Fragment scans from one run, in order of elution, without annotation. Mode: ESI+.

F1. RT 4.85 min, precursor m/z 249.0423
249.0403 : 1000
205.0146 : 428
179.0003 : 251
132.9582 : 229
226.9282 : 183
221.0169 : 180
224.9294 : 168
223.0244 : 156
210.0346 : 147
133.9705 : 144
216.9369 : 119
176.9453 : 110
185.0163 : 110
180.9941 : 107
186.9977 : 107
227.8952 : 107
208.0668 : 98
209.8705 : 92
175.0427 : 89
245.8996 : 86
110.0728 : 80
147.0467 : 80
174.9825 : 76
164.9155 : 73
168.9793 : 73
227.9535 : 73
180.0067 : 70
202.8599 : 70
203.1430 : 70
218.9923 : 70
129.0723 : 67
135.1190 : 67
147.1139 : 67
206.9135 : 64
244.8824 : 64
196.8860 : 61

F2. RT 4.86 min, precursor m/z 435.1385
430.1368 : 1000
407.1173 : 531
412.1242 : 379
432.1363 : 237
428.1189 : 202
413.1323 : 159
431.1414 : 155
282.8799 : 92
435.1344 : 78
180.8868 : 77
336.8013 : 77
171.1402 : 71
226.8941 : 71
254.8924 : 70
389.1193 : 70
427.4674 : 68
274.9623 : 67
345.0953 : 67
367.0705 : 64
433.1443 : 64
81.0727 : 60
369.0896 : 60
410.1231 : 60
258.9774 : 56
208.8808 : 53
283.8797 : 52
208.0398 : 50
385.0828 : 50
233.0519 : 49
313.1967 : 49
129.0752 : 47
231.0347 : 47
390.1172 : 47
397.1787 : 47
146.8801 : 46
317.0133 : 46

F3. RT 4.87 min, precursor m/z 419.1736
419.1730 : 1000
249.0423 : 428
293.0698 : 323
171.1385 : 255
205.0134 : 112
250.0458 : 79
375.1467 : 61
179.0005 : 60
294.0673 : 48
416.1182 : 41
417.1729 : 39
116.9652 : 38
223.0239 : 37
414.1614 : 28
169.0531 : 26
247.0447 : 25
375.2179 : 24
295.0706 : 22
114.9616 : 20
412.1642 : 19
391.1513 : 19
203.0059 : 17

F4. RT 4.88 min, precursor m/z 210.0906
147.0393 : 1000
205.0157 : 704
178.9993 : 681
127.1126 : 503
134.9731 : 208
116.9641 : 206
148.0388 : 199
210.0932 : 167
134.0295 : 121
109.1014 : 115
114.9675 : 113
132.9601 : 106
150.9680 : 104
207.0180 : 104
90.9479 : 96
144.9958 : 96
176.9840 : 95
202.9982 : 71
152.9859 : 68
177.0047 : 60
111.0202 : 50
193.0168 : 50
113.9686 : 47
130.0758 : 47
199.9948 : 47
123.9498 : 45
146.9742 : 45
112.0155 : 44
171.1380 : 44
186.9852 : 44

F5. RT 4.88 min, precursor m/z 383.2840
171.1379 : 1000
365.2542 : 118
172.1423 : 100

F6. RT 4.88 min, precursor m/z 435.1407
430.1332 : 1000
432.2655 : 555
412.1231 : 531
407.1201 : 439
431.1338 : 334
432.1362 : 299
433.2730 : 285
408.1251 : 171
389.1073 : 133
321.0085 : 128
263.0198 : 114
428.1310 : 109
405.1127 : 104
413.1271 : 99
370.0857 : 95
177.0015 : 91
367.0642 : 79
394.1151 : 79
272.9885 : 76
411.9049 : 76
240.9628 : 72
369.0792 : 72
411.1224 : 72
413.7802 : 70
433.2369 : 63
410.1272 : 61
382.8076 : 60
226.8956 : 57
258.9706 : 57
391.7214 : 57
267.0853 : 55
329.1523 : 53
175.1354 : 50
270.9734 : 50
325.1429 : 50
140.9831 : 48

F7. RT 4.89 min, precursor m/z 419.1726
419.1730 : 1000
249.0419 : 709
293.0677 : 492
171.1378 : 248
205.0172 : 178
178.9999 : 173
250.0426 : 111
223.0259 : 90
206.0197 : 72
417.1835 : 63
295.0686 : 50
241.1763 : 47
416.1107 : 47
391.1600 : 41
176.9819 : 37
294.0761 : 37
412.1608 : 37
249.9136 : 36
291.0710 : 34
247.0495 : 32
226.8966 : 32
375.2175 : 30
83.0814 : 28

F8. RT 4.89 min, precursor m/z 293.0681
293.0681 : 1000
179.0010 : 358
249.0433 : 299
205.0127 : 211
291.2668 : 122
124.0550 : 119
270.8571 : 119
134.9764 : 117
102.0898 : 92
229.1468 : 92
286.8748 : 92
133.0702 : 85
171.9572 : 82
272.0311 : 82
135.0833 : 80
223.0267 : 77
116.9602 : 75
150.9657 : 75
168.9768 : 75
224.8917 : 72
228.8744 : 72
210.9875 : 70
235.0448 : 70
219.1739 : 67
222.0134 : 67
233.1590 : 67
115.0836 : 65
243.1386 : 65
111.0799 : 62
134.0678 : 60
175.0025 : 60
196.8884 : 60
174.8979 : 57
176.9877 : 57
252.9693 : 57
152.9646 : 55

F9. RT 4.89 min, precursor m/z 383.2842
171.1381 : 1000
365.2525 : 141
172.1421 : 135

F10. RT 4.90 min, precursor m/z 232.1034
171.1377 : 1000
205.0169 : 468
178.9987 : 404
127.1124 : 371
169.0511 : 260
232.1029 : 168
223.0260 : 132
116.9636 : 108
160.9903 : 105
134.9752 : 102
172.1414 : 100
176.9870 : 88
170.0529 : 80
207.0170 : 70
222.0160 : 67
150.9882 : 63
230.2516 : 58
128.1135 : 57
132.9562 : 53
147.0381 : 52
206.0157 : 47

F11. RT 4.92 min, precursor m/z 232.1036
171.1376 : 1000
169.0518 : 385
179.0012 : 328
205.0150 : 316
127.1113 : 300
232.1011 : 281
223.0249 : 133
176.9836 : 125
134.9719 : 117
180.0033 : 104
172.1414 : 79
170.0543 : 72
160.9897 : 67
206.0235 : 51
203.0137 : 50
222.0257 : 44
193.0156 : 40

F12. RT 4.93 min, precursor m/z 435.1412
430.1343 : 1000
432.2647 : 412
412.1251 : 358
407.1188 : 311
433.2661 : 291
431.1375 : 215
432.1346 : 123
433.1478 : 120
408.1180 : 94
413.1294 : 58
369.0826 : 58
171.1358 : 53
189.0362 : 51
428.1395 : 51
389.1091 : 50

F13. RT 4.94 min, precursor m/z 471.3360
171.1380 : 1000
453.3063 : 172
172.1413 : 113
454.3099 : 46

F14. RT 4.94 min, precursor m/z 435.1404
430.1339 : 1000
412.1252 : 477
407.1178 : 365
431.1389 : 241
432.2654 : 169
432.1377 : 156
413.1295 : 92
408.1208 : 89
433.1511 : 74
433.2675 : 63
428.1394 : 63
389.1129 : 59
369.0772 : 59
249.0411 : 53
171.1394 : 41

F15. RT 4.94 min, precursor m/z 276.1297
171.1375 : 1000
127.1114 : 938
276.1296 : 711
249.0413 : 665
205.0159 : 470
178.9998 : 329
223.0264 : 172
213.0790 : 142
109.1001 : 112
128.1144 : 100
222.0173 : 100
250.0438 : 79
147.0397 : 76
172.1405 : 72
134.9740 : 71
182.0586 : 71
160.0432 : 71
204.0729 : 69
207.0180 : 69
132.9571 : 67
206.0208 : 62
251.0399 : 62
176.9846 : 61
181.0008 : 52
203.0225 : 51
274.2751 : 47
116.9659 : 47

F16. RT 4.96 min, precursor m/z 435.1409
430.1346 : 1000
407.1204 : 508
412.1257 : 470
431.1400 : 239
432.1357 : 173
413.1273 : 127
408.1210 : 117
180.9931 : 72
369.0834 : 57
414.1230 : 46
428.1411 : 43
433.1501 : 42

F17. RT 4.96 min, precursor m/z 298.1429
127.1117 : 1000
171.1379 : 838
298.1433 : 823
249.0424 : 434
205.0159 : 344
179.0008 : 298
293.0689 : 282
109.1015 : 148
160.0458 : 133
182.0602 : 129
235.0912 : 129
223.0276 : 124
128.1143 : 91
172.1438 : 88
275.0585 : 86
147.0375 : 84
176.9884 : 62
248.0348 : 58
116.9637 : 53
222.0190 : 50
207.0183 : 50
203.0012 : 45
291.0710 : 42
250.0475 : 41
292.0614 : 41

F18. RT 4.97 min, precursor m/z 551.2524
551.2512 : 1000
425.1463 : 301
507.2215 : 158
205.0156 : 156
381.1204 : 145
337.0970 : 137
178.9996 : 92
171.1379 : 90
249.0439 : 89
426.1473 : 85
293.0670 : 70
549.2689 : 61
464.7287 : 48
222.0214 : 44
508.2267 : 44
339.0976 : 43
549.3278 : 43
160.9881 : 35
407.1466 : 28
336.7985 : 27
463.1979 : 27
207.0304 : 24
404.9720 : 24
326.0856 : 22
221.0053 : 21
394.1387 : 21
133.9674 : 21
254.8868 : 20
223.0249 : 19
291.0714 : 19
336.9910 : 19
375.1512 : 19
250.0459 : 18
275.0623 : 18
280.1372 : 18
354.8102 : 18

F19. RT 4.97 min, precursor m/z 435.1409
430.1342 : 1000
412.1255 : 374
407.1203 : 352
431.1383 : 177
432.1326 : 143
413.1276 : 106
408.1215 : 65
369.0830 : 53
269.0960 : 46
435.1409 : 42
389.1116 : 41

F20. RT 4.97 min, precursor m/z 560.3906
171.1382 : 1000
558.3849 : 422
541.3584 : 199
172.1415 : 103
542.3618 : 62
133.0858 : 53
89.0598 : 47

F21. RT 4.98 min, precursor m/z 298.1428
127.1115 : 1000
298.1435 : 720
171.1379 : 686
249.0421 : 255
205.0155 : 175
178.9995 : 163
293.0691 : 156
147.0381 : 119
109.1012 : 102
182.0581 : 100
128.1157 : 98
235.0900 : 94
204.0722 : 74
172.1411 : 67
160.0459 : 55
176.9835 : 44
223.0257 : 40

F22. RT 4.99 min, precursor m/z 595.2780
595.2761 : 1000
551.2537 : 228
469.1739 : 202
205.0142 : 162
249.0435 : 157
425.1476 : 143
381.1228 : 112
337.0994 : 111
171.1421 : 73
549.2489 : 73
293.0656 : 67
426.1483 : 50
183.1369 : 48
552.2564 : 48
470.1709 : 41
593.2896 : 39
379.1334 : 37
81.0707 : 32
463.2059 : 32
241.1791 : 31
593.3517 : 30
179.0020 : 29
547.0604 : 28
177.1132 : 28
319.0778 : 27
406.9827 : 27
549.0624 : 27
158.9708 : 26
336.7972 : 26
367.0911 : 26
222.0160 : 26
467.1689 : 25
250.0457 : 24
361.1232 : 24
467.1331 : 24
382.1232 : 23

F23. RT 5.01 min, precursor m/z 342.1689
342.1691 : 1000
127.1116 : 731
171.1379 : 443
249.0423 : 177
205.0156 : 142
204.0731 : 109
293.0674 : 107
337.0946 : 87
147.0381 : 85
182.0594 : 84
109.1004 : 80
178.9988 : 76
160.0460 : 62
128.1147 : 61
172.1404 : 57
222.0178 : 41
235.0923 : 36
116.9634 : 30

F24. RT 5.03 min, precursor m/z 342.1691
342.1708 : 1000
171.1379 : 675
127.1118 : 632
205.0148 : 251
249.0424 : 241
337.0963 : 148
179.0002 : 139
128.1152 : 123
182.0584 : 120
204.0711 : 109
109.0999 : 97
147.0365 : 93
293.0679 : 90
235.0901 : 78
160.0450 : 71
172.1421 : 70
223.0233 : 60
207.0189 : 49
295.0704 : 46
222.0180 : 41
275.0566 : 41
257.1062 : 39
250.0459 : 39
270.1123 : 39
251.0428 : 38
160.9860 : 35
176.9829 : 35
226.0822 : 35
260.8466 : 31
180.0060 : 28
339.0927 : 27

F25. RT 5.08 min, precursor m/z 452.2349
452.2374 : 1000
171.1387 : 663
445.1558 : 253
444.1552 : 212
446.1475 : 138
127.1123 : 130
257.1048 : 129
182.0589 : 124
205.0156 : 124
160.0419 : 116
426.1414 : 104
447.1499 : 97
448.1464 : 97
337.0856 : 82
427.1439 : 82
428.1360 : 74
177.1101 : 72
189.0377 : 72
426.6850 : 68
383.0974 : 67
178.9995 : 64
422.1396 : 60
147.0394 : 59
172.1444 : 57
421.1357 : 56
138.0333 : 53
223.0217 : 53
403.1258 : 53
180.9995 : 52
192.0208 : 51
425.1524 : 51
381.1224 : 49
132.9584 : 47
279.1280 : 44
193.9982 : 44
173.1436 : 43

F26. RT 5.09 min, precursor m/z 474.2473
430.1349 : 1000
412.1241 : 404
407.1177 : 350
474.2472 : 338
171.1374 : 247
435.1475 : 142
431.1367 : 124
413.1285 : 80
428.1398 : 55
226.8934 : 52
408.1259 : 50
389.1068 : 44
177.0011 : 42
221.0258 : 41

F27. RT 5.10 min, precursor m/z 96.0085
96.0090 : 1000
87.0043 : 446
86.0061 : 125
88.9513 : 90
92.9997 : 66

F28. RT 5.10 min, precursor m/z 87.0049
87.0042 : 1000
86.0076 : 476
87.1805 : 129

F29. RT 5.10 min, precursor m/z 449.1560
444.1500 : 1000
426.1376 : 400
445.1537 : 308
421.1325 : 307
171.1372 : 262
383.0989 : 235
427.1480 : 216
447.2587 : 159
403.1234 : 144
442.1547 : 97
422.1385 : 95
446.1508 : 94
240.9612 : 86
274.9728 : 65
428.1476 : 60
203.0501 : 56
424.1271 : 53
249.0412 : 51
443.1389 : 49
327.0278 : 47
196.0159 : 45
419.1224 : 45
188.9243 : 43
205.0190 : 42
406.1693 : 42
449.1559 : 42
178.9814 : 40

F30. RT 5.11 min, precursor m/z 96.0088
96.0092 : 1000
87.0051 : 638
92.9998 : 52
87.0911 : 49

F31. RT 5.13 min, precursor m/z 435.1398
430.1348 : 1000
412.1253 : 559
407.1181 : 362
431.1373 : 235
432.1357 : 165
413.1279 : 101
428.1362 : 71
369.0823 : 70
408.1193 : 64
414.1245 : 46
180.9951 : 41

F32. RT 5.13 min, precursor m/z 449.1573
444.1513 : 1000
426.1389 : 486
421.1339 : 398
445.1528 : 235
383.0991 : 136
446.1502 : 124
422.1345 : 119
427.1444 : 116
403.1244 : 82
274.9685 : 78
442.1557 : 69
188.9254 : 57
428.1338 : 52
213.0378 : 43
189.0380 : 43
240.9614 : 42
176.9992 : 42
191.0185 : 41
254.9809 : 41

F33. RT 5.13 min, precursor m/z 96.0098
96.0100 : 1000
87.0049 : 407
86.0067 : 345
78.0000 : 203
93.0007 : 102
85.9898 : 90
82.9544 : 62
87.8733 : 45

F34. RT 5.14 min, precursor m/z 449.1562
444.1515 : 1000
426.1399 : 432
445.1542 : 241
421.1348 : 241
446.1512 : 113
427.1431 : 80
422.1359 : 55
442.1540 : 50
383.1013 : 45
385.1109 : 42

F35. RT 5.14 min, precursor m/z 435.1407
430.1352 : 1000
407.1197 : 479
412.1245 : 350
431.1370 : 222
432.1330 : 146
408.1196 : 103
369.0813 : 92
413.1266 : 77
189.0360 : 69
389.1013 : 50
410.1279 : 48

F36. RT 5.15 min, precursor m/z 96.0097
96.0086 : 1000
87.0032 : 544
86.0062 : 454
89.9358 : 82
94.0122 : 80
90.9497 : 77
88.9515 : 70

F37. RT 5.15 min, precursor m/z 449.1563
444.1507 : 1000
426.1413 : 443
421.1344 : 276
445.1538 : 201
446.1535 : 148
427.1427 : 115
422.1392 : 55
442.1541 : 46
403.1261 : 43
383.0975 : 43

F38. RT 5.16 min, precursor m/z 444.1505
442.1534 : 1000
419.1311 : 965
421.1311 : 480
424.1545 : 361
444.1528 : 337
381.1008 : 276
383.0953 : 191
426.1538 : 180
279.1170 : 172
347.0647 : 156
133.9730 : 149
407.1255 : 149
162.9871 : 146
163.0071 : 143
150.9851 : 141
231.0440 : 133
414.3456 : 133
402.1244 : 127
420.1185 : 114
281.1224 : 106
355.1260 : 103
237.0443 : 101
263.0161 : 101
187.0469 : 98
256.9624 : 98
320.0316 : 98
408.1163 : 98
408.1736 : 98
412.4778 : 98
420.1525 : 98
425.1497 : 98
280.1288 : 96
218.9852 : 93
385.4761 : 93
409.1341 : 93
205.0150 : 90

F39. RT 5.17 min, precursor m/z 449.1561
444.1508 : 1000
426.1401 : 419
421.1338 : 335
445.1535 : 215
446.1502 : 157
427.1431 : 123
422.1399 : 71
383.0972 : 63
442.1570 : 45
403.1253 : 45
428.1387 : 41

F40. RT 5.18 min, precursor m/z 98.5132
96.0094 : 1000
87.0046 : 950
97.0103 : 70
90.9471 : 58
86.0070 : 50

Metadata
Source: Homo sapiens
Instrument: maXis
Study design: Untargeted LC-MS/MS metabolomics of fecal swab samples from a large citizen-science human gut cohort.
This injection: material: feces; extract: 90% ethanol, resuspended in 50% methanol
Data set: AmericanGut3K dataset
MassIVE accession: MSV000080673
